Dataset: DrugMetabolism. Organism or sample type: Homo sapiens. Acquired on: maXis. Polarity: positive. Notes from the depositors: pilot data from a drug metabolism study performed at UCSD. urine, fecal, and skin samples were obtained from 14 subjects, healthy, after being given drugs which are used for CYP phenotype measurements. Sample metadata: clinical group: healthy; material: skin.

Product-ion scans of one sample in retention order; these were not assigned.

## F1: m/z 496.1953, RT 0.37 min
182.0804 (100) | 337.1049 (24) | 165.0523 (21) | 136.0696 (18) | 256.0339 (11) | 123.0360 (9) | 183.0795 (9) | 285.0380 (8) | 365.1317 (8) | 389.0978 (7) | 205.1179 (6) | 266.1484 (5) | 234.9690 (5) | 366.1377 (5) | 233.0689 (5) | 433.1561 (5) | 352.9367 (5) | 187.0901 (4)

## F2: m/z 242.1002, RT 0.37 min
196.0947 (100) | 197.0985 (80) | 191.0399 (72) | 200.2141 (62) | 180.0677 (59) | 106.0191 (51) | 181.0636 (49) | 174.0169 (46) | 193.0409 (46) | 230.9513 (46) | 165.0690 (39) | 198.0776 (39) | 223.0675 (39) | 87.0492 (38) | 118.0636 (33) | 181.0951 (31) | 224.0824 (31) | 225.0582 (31)

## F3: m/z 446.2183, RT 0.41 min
132.0997 (100) | 86.0921 (15) | 149.0600 (13) | 233.0814 (6) | 398.0430 (4) | 217.9825 (4)

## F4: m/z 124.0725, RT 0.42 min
124.0720 (100) | 96.0831 (13) | 97.0238 (7)

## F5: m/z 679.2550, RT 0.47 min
365.1355 (100) | 337.1047 (62) | 338.1089 (19) | 366.1389 (15) | 546.4710 (7) | 365.0805 (7) | 352.0452 (5) | 434.8695 (5) | 181.0676 (5) | 337.1549 (5) | 488.5443 (5) | 557.4105 (5) | 518.0646 (5) | 238.0459 (4) | 367.1409 (4) | 537.2597 (4)

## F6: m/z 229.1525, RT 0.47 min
229.1549 (100) | 149.0606 (7) | 184.0571 (6) | 129.0919 (4) | 186.9509 (4) | 211.0963 (3) | 142.0918 (3) | 218.0029 (3) | 151.0275 (3) | 182.0871 (3) | 124.0716 (3) | 105.0307 (2) | 170.0821 (2) | 210.0872 (2) | 211.0298 (2) | 177.9743 (2) | 183.1449 (2) | 201.0300 (2)

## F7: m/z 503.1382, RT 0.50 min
503.1349 (100) | 341.0863 (47) | 271.2533 (9) | 361.0816 (8) | 246.0311 (7) | 260.0508 (7) | 425.7537 (7) | 500.1237 (7) | 270.1273 (6) | 351.9660 (6) | 266.8514 (6) | 444.0214 (6) | 182.0703 (5) | 410.0490 (5) | 265.1954 (5) | 291.0812 (5) | 361.0196 (5) | 361.1313 (5)

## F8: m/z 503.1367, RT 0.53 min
503.1346 (100) | 341.0822 (23) | 342.0855 (9) | 227.0922 (7) | 271.0473 (5) | 385.0177 (5) | 165.0405 (5) | 177.0056 (5) | 182.0267 (5) | 252.0056 (5) | 337.1108 (5) | 307.0529 (4) | 329.7275 (4) | 189.1343 (4) | 260.0587 (4) | 115.0336 (4) | 145.0447 (4) | 333.9795 (4)

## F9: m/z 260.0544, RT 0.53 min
191.0208 (100) | 161.9851 (45) | 238.0419 (40) | 162.0319 (39) | 242.1895 (35) | 230.9325 (34) | 124.0755 (33) | 87.0720 (29) | 167.0346 (29) | 137.9578 (28) | 173.0103 (28) | 131.0011 (25) | 169.0428 (24)

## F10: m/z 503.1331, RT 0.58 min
503.1347 (100) | 341.0828 (22) | 325.0923 (12) | 342.0881 (12) | 361.9754 (7) | 397.0946 (7) | 337.1152 (7) | 234.8678 (6) | 421.0380 (6) | 201.0944 (6) | 252.0831 (6) | 340.0868 (6) | 302.1046 (6) | 268.0723 (5) | 472.8677 (5) | 356.9659 (5) | 271.1112 (5) | 392.3965 (5)

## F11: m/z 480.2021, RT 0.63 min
166.0835 (100) | 337.1019 (25) | 120.0768 (12) | 365.0294 (10) | 477.0291 (10) | 201.1037 (9) | 338.1059 (8) | 311.1269 (7) | 167.0855 (7) | 171.0738 (7) | 348.0270 (7) | 478.1447 (7) | 382.0565 (6) | 398.9098 (6) | 211.0542 (6) | 457.9618 (6) | 405.2000 (6) | 381.1230 (6)

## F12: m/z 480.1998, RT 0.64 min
166.0845 (100) | 337.1036 (36) | 120.0769 (30) | 167.0850 (16) | 163.0729 (12) | 94.0551 (10) | 230.9223 (10) | 315.9754 (9) | 321.6810 (9) | 364.2254 (8) | 267.1424 (8) | 148.0761 (7) | 355.9575 (7) | 206.9557 (7) | 201.0347 (7) | 341.9935 (7) | 348.8610 (7) | 401.2740 (7)

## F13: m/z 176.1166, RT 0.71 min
176.1176 (100) | 139.0314 (12) | 95.0545 (10) | 153.0064 (7) | 157.0855 (7) | 172.9488 (6)

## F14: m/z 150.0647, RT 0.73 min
105.0293 (100) | 128.0157 (56) | 112.9522 (50) | 106.0322 (46) | 131.9682 (44) | 102.9619 (42) | 98.9950 (35)

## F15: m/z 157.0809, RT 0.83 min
157.0809 (100) | 147.0466 (12) | 139.0698 (12) | 133.9754 (10) | 125.0020 (7) | 145.0974 (7) | 143.0061 (6) | 121.0366 (6) | 139.0356 (5) | 149.0149 (5) | 135.9431 (4)

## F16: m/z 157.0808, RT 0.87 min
157.0812 (100) | 125.0013 (15) | 128.0157 (8) | 145.0161 (7) | 137.0220 (6) | 142.9803 (6) | 138.0174 (6) | 123.9639 (5) | 95.0811 (5) | 141.0512 (4) | 97.0600 (3)

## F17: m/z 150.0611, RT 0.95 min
150.0592 (100) | 105.0297 (84) | 123.0727 (35) | 122.0206 (32) | 110.9710 (27)

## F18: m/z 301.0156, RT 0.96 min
221.0574 (100) | 223.0559 (37) | 186.0895 (30) | 185.0791 (16) | 301.0167 (14) | 222.0576 (12) | 204.0314 (9)

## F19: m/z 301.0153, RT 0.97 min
221.0586 (100) | 222.0621 (26) | 301.0181 (24) | 186.0879 (15) | 223.0544 (12) | 185.0848 (6) | 157.0800 (6)

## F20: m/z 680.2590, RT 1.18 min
365.1364 (100) | 337.1030 (40) | 366.1442 (15) | 338.1113 (7) | 495.0458 (5) | 624.8713 (4)

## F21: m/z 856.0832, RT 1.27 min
233.0765 (100) | 235.0609 (69) | 644.0064 (32) | 234.0828 (24) | 645.0331 (13) | 346.9692 (9) | 338.1086 (8) | 356.9281 (8) | 714.8917 (8) | 622.0313 (7) | 235.7901 (7) | 759.0083 (7) | 482.9524 (6) | 606.3535 (6) | 697.8652 (6) | 827.1714 (6) | 818.9232 (6) | 851.0120 (6)

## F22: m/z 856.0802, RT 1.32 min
235.0588 (100) | 233.0806 (44) | 644.0112 (40) | 645.0123 (11) | 543.9219 (8) | 274.9704 (6) | 622.0396 (6) | 508.8851 (6) | 729.9019 (5) | 761.1368 (5) | 231.0636 (5) | 547.1339 (5) | 523.9769 (4) | 613.0125 (4) | 498.8839 (4) | 644.4051 (4) | 232.0476 (4) | 501.5199 (4)

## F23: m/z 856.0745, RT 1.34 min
235.0571 (100) | 644.0094 (55) | 233.0780 (36) | 236.0605 (13) | 645.0114 (5) | 234.0756 (4)

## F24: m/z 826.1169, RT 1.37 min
622.0297 (100) | 188.0671 (30) | 623.0368 (26) | 207.0620 (16) | 209.0702 (11) | 622.1307 (10) | 616.9903 (10) | 205.1106 (9) | 413.9721 (9) | 206.1066 (9) | 773.4579 (9) | 445.8854 (8) | 505.5700 (8) | 539.9751 (8) | 477.9906 (8) | 644.9346 (8) | 747.0217 (8) | 638.8805 (7)

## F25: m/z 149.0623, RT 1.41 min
105.0277 (100) | 130.9600 (18)

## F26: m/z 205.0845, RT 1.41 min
188.0694 (100) | 146.0534 (19) | 159.0889 (14) | 189.0721 (8) | 118.0568 (7) | 167.9181 (7) | 188.1315 (6) | 105.0311 (6) | 146.0351 (6) | 110.9731 (6)

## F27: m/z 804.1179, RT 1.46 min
183.0987 (100) | 337.1021 (17) | 184.0974 (15) | 644.0076 (15) | 185.1066 (14) | 547.1127 (12) | 603.0460 (11) | 675.1362 (10) | 649.1564 (10) | 420.7807 (9) | 594.9273 (9) | 622.0276 (8) | 598.9385 (8) | 777.7904 (7) | 593.1971 (7) | 695.2009 (7) | 704.9910 (7) | 418.9981 (7)

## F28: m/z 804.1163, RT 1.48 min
183.0984 (100) | 184.1017 (23) | 644.0063 (22) | 183.0481 (7) | 393.9703 (6) | 697.9396 (5) | 423.9638 (5) | 415.4788 (4) | 175.1189 (4) | 632.0917 (4)

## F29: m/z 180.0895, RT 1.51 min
171.0818 (100) | 180.0890 (52) | 127.0484 (8) | 105.0319 (8) | 157.0405 (7) | 173.0412 (7) | 171.0341 (7) | 160.9904 (6) | 140.9481 (6) | 143.0974 (6)

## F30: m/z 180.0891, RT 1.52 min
171.0839 (100) | 180.0890 (70) | 135.0611 (7) | 125.0950 (7) | 127.0494 (7) | 143.0999 (7) | 162.0761 (6) | 151.0696 (6) | 157.9714 (5) | 79.0467 (5) | 127.0040 (5) | 112.9868 (5) | 137.0467 (4) | 140.0567 (4) | 87.9390 (4)

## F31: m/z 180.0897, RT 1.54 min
171.0838 (100) | 180.0895 (90) | 162.0849 (11) | 161.1339 (8) | 161.0570 (7) | 145.9693 (7) | 144.0595 (6) | 152.9646 (6) | 162.1686 (5) | 171.0532 (5) | 156.0360 (5) | 107.0815 (4) | 153.0097 (4) | 171.2135 (4)

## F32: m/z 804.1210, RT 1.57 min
183.0991 (100) | 644.0089 (16) | 184.1009 (12) | 181.0808 (7) | 645.0197 (7) | 736.7356 (5) | 648.3752 (4)

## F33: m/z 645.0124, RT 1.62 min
561.9885 (100) | 149.0595 (98) | 335.9568 (84) | 337.1003 (78) | 385.9962 (64) | 453.0567 (60) | 337.1471 (58) | 475.8708 (56) | 524.6817 (53) | 333.1575 (51) | 456.7573 (51) | 203.1001 (42) | 367.0748 (42) | 437.9912 (42) | 501.5745 (42) | 159.9838 (40) | 336.0535 (40) | 398.9905 (40)

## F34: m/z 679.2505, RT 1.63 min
365.1374 (100) | 337.1065 (45) | 367.1451 (16) | 366.1489 (10) | 411.0573 (6) | 393.9391 (6) | 574.2567 (5) | 461.9850 (5) | 555.0679 (5) | 233.0755 (5) | 334.0567 (5) | 338.1186 (5) | 510.5002 (5) | 365.1920 (4) | 163.0734 (4) | 444.9512 (4)

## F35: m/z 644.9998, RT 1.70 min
143.1011 (100) | 337.1109 (84) | 530.0610 (68) | 532.0094 (68) | 149.0630 (66) | 624.4236 (59) | 281.1501 (55) | 481.8539 (55) | 303.1159 (48) | 460.0696 (48) | 562.6749 (48) | 296.8688 (43) | 400.8602 (43) | 522.0460 (41) | 410.7271 (39) | 475.1262 (36) | 569.0081 (36)

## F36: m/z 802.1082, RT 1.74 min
181.0820 (100) | 183.0976 (80) | 644.0187 (15) | 705.9821 (10) | 182.0873 (9) | 376.9911 (9) | 484.4270 (8) | 486.8687 (7) | 550.2060 (7) | 196.0085 (7) | 441.4915 (7) | 535.0400 (7) | 554.0240 (6) | 413.9974 (6) | 638.8840 (6) | 762.9815 (6) | 207.0272 (5) | 521.1132 (5)

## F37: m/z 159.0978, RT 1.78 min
141.0876 (100) | 97.0598 (33) | 124.9950 (21) | 159.0976 (12) | 142.0926 (12) | 123.0789 (10) | 101.0565 (6) | 125.0145 (6) | 135.9453 (6) | 99.0723 (6) | 141.9564 (6) | 125.9552 (5) | 117.9310 (5) | 79.0494 (4) | 141.0477 (4)

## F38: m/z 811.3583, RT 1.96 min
811.3600 (100) | 793.3393 (10) | 571.9990 (9) | 508.2513 (9) | 490.2396 (8) | 601.2626 (8) | 514.2276 (8) | 604.5228 (7) | 793.2944 (7) | 536.2550 (7) | 414.1564 (7) | 629.5136 (7) | 453.5344 (6) | 433.0972 (6) | 377.1649 (6) | 636.8051 (6) | 679.9481 (6) | 720.1599 (6)

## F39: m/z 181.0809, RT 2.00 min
181.0809 (100) | 137.0597 (24) | 159.9659 (16) | 141.9576 (15) | 179.0261 (15) | 133.0213 (14) | 166.0472 (9) | 163.0645 (9) | 93.0658 (9) | 125.9500 (9) | 148.9734 (8) | 177.0059 (8) | 165.0464 (8) | 171.0310 (7)

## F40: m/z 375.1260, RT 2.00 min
375.1267 (100) | 149.0578 (25) | 159.0777 (12) | 303.0385 (11) | 268.0703 (9) | 332.2119 (9) | 308.0583 (8) | 268.9302 (8) | 298.0878 (8) | 226.8697 (7) | 143.1018 (7) | 273.0562 (6) | 217.0237 (6) | 263.1055 (6) | 313.1321 (5) | 314.1329 (5) | 315.1143 (5) | 357.1603 (5)

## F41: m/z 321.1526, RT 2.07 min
321.1541 (100) | 303.1394 (51) | 277.0938 (14) | 283.0294 (9) | 249.0658 (9) | 269.0394 (9) | 269.0118 (8) | 319.1539 (8) | 93.0316 (7) | 194.8921 (7) | 246.9733 (7) | 177.1102 (7) | 224.9083 (7) | 205.1919 (6) | 304.1422 (6) | 174.1018 (6) | 199.0931 (6) | 276.9287 (6)

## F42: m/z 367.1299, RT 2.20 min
365.1367 (100) | 321.1228 (21) | 322.1287 (5) | 243.0964 (4)

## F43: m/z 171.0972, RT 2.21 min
171.0952 (100) | 125.0996 (6) | 110.0603 (6) | 159.0755 (5) | 107.0817 (5) | 127.0324 (4) | 111.0860 (4) | 79.0479 (3) | 81.0562 (3) | 154.1066 (3) | 165.0910 (3)

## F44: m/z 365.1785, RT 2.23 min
365.1740 (100) | 347.1707 (43) | 243.1016 (25) | 185.0806 (23) | 329.1055 (11) | 294.0544 (9) | 280.1740 (9) | 286.3511 (8) | 288.1711 (8) | 171.0445 (7) | 207.0630 (7) | 252.0589 (7) | 251.0747 (7) | 140.0973 (7) | 324.2136 (7) | 348.1887 (7) | 349.1700 (7) | 204.1274 (7)

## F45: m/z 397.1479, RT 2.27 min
397.1453 (100) | 234.0865 (10) | 235.0953 (8) | 195.1028 (7) | 153.1261 (6) | 262.0981 (6) | 138.0624 (6) | 149.0215 (5) | 249.0706 (5) | 209.0780 (5) | 223.0981 (5) | 244.0771 (5) | 312.0113 (5) | 99.0383 (5) | 130.0696 (5) | 240.0991 (5) | 349.1010 (4) | 300.0935 (4)

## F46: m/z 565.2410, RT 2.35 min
251.1253 (100) | 337.1060 (17) | 252.1212 (16) | 563.1820 (10) | 303.0879 (9) | 181.0486 (7) | 562.2753 (7) | 202.1181 (6) | 365.1292 (6) | 323.1493 (5) | 381.1032 (5) | 351.1201 (4)

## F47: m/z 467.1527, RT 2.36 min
467.1516 (100) | 405.1579 (13) | 243.0431 (3) | 167.0672 (3) | 406.1538 (3) | 214.0866 (2) | 251.1251 (2) | 365.1157 (2) | 253.0652 (2) | 308.1212 (2) | 214.1273 (2) | 307.1197 (2) | 385.1759 (2) | 181.0428 (2) | 201.0386 (2) | 433.1431 (2) | 242.0612 (2) | 313.0869 (2)

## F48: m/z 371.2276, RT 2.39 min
371.2324 (100) | 89.0535 (74) | 133.0828 (53) | 177.1134 (35) | 369.1917 (15) | 134.0874 (15) | 221.1350 (14) | 283.1815 (12) | 149.0558 (11) | 327.2059 (11) | 320.1181 (10) | 219.0621 (8) | 85.0234 (7) | 161.0920 (7) | 235.0952 (7) | 369.2454 (7) | 239.1480 (7) | 227.9544 (6)

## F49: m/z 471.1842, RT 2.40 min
471.1840 (100) | 243.0832 (11) | 259.0747 (10) | 468.2527 (8) | 469.1257 (7) | 181.0421 (7) | 421.0865 (6) | 283.1787 (6) | 283.1530 (6) | 436.1093 (5) | 177.0492 (5) | 261.1107 (5) | 207.0607 (4) | 469.2103 (4) | 197.1193 (4) | 384.9357 (4) | 233.0747 (4) | 153.0848 (4)

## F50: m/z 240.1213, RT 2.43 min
240.1198 (100) | 163.0698 (19) | 126.0521 (14) | 121.1010 (7) | 205.1247 (7) | 106.0308 (7) | 181.1181 (7) | 223.1007 (7) | 229.0760 (7) | 149.0096 (6) | 238.1498 (6) | 223.1258 (6) | 182.0814 (6) | 123.1147 (5) | 219.0996 (5) | 230.0992 (5) | 151.0369 (5) | 109.0587 (5)

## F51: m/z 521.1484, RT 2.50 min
457.1503 (100) | 521.1467 (61) | 459.1475 (35) | 126.1251 (33) | 127.1295 (22) | 458.1513 (21) | 337.1043 (19) | 281.1374 (11) | 267.1592 (11) | 181.0535 (9) | 213.1102 (8) | 165.0547 (7) | 251.1297 (7) | 303.0894 (7) | 343.1013 (5) | 374.1417 (5) | 429.1933 (5) | 338.1360 (4)

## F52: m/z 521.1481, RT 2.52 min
457.1469 (100) | 126.1242 (86) | 521.1423 (62) | 459.1518 (52) | 337.1009 (50) | 458.1634 (40) | 225.0743 (29) | 281.1354 (26) | 212.1846 (17) | 127.1289 (16) | 283.1476 (16) | 265.1405 (15) | 421.1751 (15) | 181.0423 (14) | 458.2194 (13) | 207.1413 (13) | 211.0959 (12) | 289.1848 (12)

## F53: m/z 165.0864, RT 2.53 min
165.0873 (100) | 144.0020 (8) | 149.0112 (7) | 84.9543 (7) | 160.0732 (6) | 124.0036 (6) | 124.0404 (5) | 144.9177 (4)

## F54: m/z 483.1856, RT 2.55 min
481.2647 (100) | 205.0866 (46) | 303.1210 (30) | 207.0998 (29) | 103.0351 (25) | 181.0503 (24) | 145.0468 (23) | 285.1146 (18) | 187.0786 (17) | 281.1285 (14) | 225.0411 (13) | 249.1123 (13) | 309.1360 (13) | 261.1160 (12) | 249.0674 (12) | 339.1133 (11) | 175.0745 (11) | 219.1004 (11)

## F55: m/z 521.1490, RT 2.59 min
457.1485 (100) | 126.1245 (70) | 521.1480 (43) | 459.1470 (30) | 337.1049 (16) | 458.1535 (16) | 359.1708 (9) | 460.1516 (6) | 281.1360 (6) | 127.1259 (5) | 220.1053 (5)

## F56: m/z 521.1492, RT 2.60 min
457.1507 (100) | 126.1251 (60) | 459.1456 (51) | 521.1466 (36) | 458.1510 (24) | 337.1014 (20) | 460.1592 (9) | 457.2026 (8) | 211.1735 (6) | 359.1630 (6) | 127.1317 (6) | 378.1813 (6) | 403.1216 (6) | 265.1132 (5) | 518.2664 (5) | 210.1729 (5) | 519.1382 (5) | 233.1147 (5)

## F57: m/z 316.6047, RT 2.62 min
149.0577 (100) | 305.1005 (26) | 150.0608 (15) | 249.1095 (13) | 257.0815 (9) | 187.0714 (9) | 283.0464 (7) | 250.1162 (7) | 219.0982 (6) | 296.0942 (6) | 170.9954 (5) | 258.0818 (4) | 311.0799 (4)

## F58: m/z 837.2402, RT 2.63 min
285.0201 (100) | 287.0177 (34) | 156.0096 (18) | 286.0243 (17) | 249.1104 (10) | 575.2121 (6) | 267.1229 (4)

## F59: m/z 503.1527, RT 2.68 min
503.1505 (100) | 265.1419 (11) | 501.2068 (10) | 343.0936 (9) | 500.2016 (9) | 209.1506 (9) | 263.1351 (7) | 293.1341 (7) | 501.2881 (6) | 501.1386 (5) | 211.1693 (5) | 214.0710 (5) | 219.1033 (5) | 467.2682 (5) | 181.0405 (5) | 252.0956 (5) | 357.0998 (5) | 182.0547 (5)

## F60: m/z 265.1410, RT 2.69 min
151.0390 (100) | 249.1135 (78) | 99.0734 (74) | 96.0403 (59) | 247.1466 (44) | 182.0600 (41) | 253.0928 (41) | 152.0871 (40) | 181.0854 (40) | 143.0900 (37) | 213.1230 (35) | 231.1364 (33) | 127.0768 (30) | 129.0653 (30) | 133.1023 (28) | 192.0771 (28) | 249.1468 (28) | 201.0151 (25)
